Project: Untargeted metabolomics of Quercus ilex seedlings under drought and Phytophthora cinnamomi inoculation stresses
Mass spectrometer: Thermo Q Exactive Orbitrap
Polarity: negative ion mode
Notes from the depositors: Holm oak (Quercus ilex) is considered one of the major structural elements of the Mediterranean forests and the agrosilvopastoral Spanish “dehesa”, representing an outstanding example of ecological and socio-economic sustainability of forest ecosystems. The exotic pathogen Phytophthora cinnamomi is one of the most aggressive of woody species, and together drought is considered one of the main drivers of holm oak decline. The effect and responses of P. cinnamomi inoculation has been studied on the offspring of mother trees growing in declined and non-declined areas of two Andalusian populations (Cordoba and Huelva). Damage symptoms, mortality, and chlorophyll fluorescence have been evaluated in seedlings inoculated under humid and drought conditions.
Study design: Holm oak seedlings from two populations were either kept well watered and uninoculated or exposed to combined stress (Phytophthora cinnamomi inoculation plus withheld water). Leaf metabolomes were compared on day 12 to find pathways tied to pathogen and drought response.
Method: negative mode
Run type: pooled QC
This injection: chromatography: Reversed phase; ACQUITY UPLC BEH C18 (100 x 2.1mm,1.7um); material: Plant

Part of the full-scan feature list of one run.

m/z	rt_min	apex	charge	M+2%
383.119	3.72	4.2e5	-	-
78.959	3.73	1.9e6	-	-
652.057	3.73	1.5e6	2	-
614.060	3.73	1.5e6	2	-
584.124	3.75	1.7e6	2	-
401.108	3.75	1.5e6	1	-
721.138	3.75	1.3e6	1	-
613.554	3.75	1.1e6	1	-
769.146	3.75	6.3e5	2	-
652.132	3.75	5.5e5	2	-
736.153	3.75	4.3e5	2	-
309.119	3.76	3.1e6	1	-
393.049	3.76	1.8e6	1	-
389.087	3.76	8.6e5	-	-
222.077	3.76	7.2e5	-	-
728.657	3.76	6.5e5	-	-
189.077	3.76	6.5e5	-	-
467.035	3.76	5.8e5	2	-
595.110	3.76	5.3e5	2	-
357.082	3.76	4.9e5	-	-
633.073	3.78	4.4e6	1	-
316.032	3.78	1.6e6	2	-
726.175	3.78	1.5e6	1	-
241.071	3.78	1.5e6	-	-
210.040	3.78	1.4e6	-	-
864.189	3.78	1.2e6	2	-
707.161	3.78	6.2e5	-	-
361.113	3.78	5.6e5	-	-
576.126	3.79	4.2e6	2	-
591.114	3.79	3.9e6	1	-
395.192	3.79	2.5e6	1	-
723.156	3.79	2.2e6	1	-
407.065	3.79	1.3e6	-	-
451.218	3.79	9.2e5	-	-
305.066	3.79	9.1e5	-	-
508.100	3.79	6.3e5	-	-
611.066	3.79	5.3e5	2	-
399.150	3.79	5.1e5	-	-
625.115	3.79	4.2e5	2	-
300.108	3.80	3.9e6	-	-
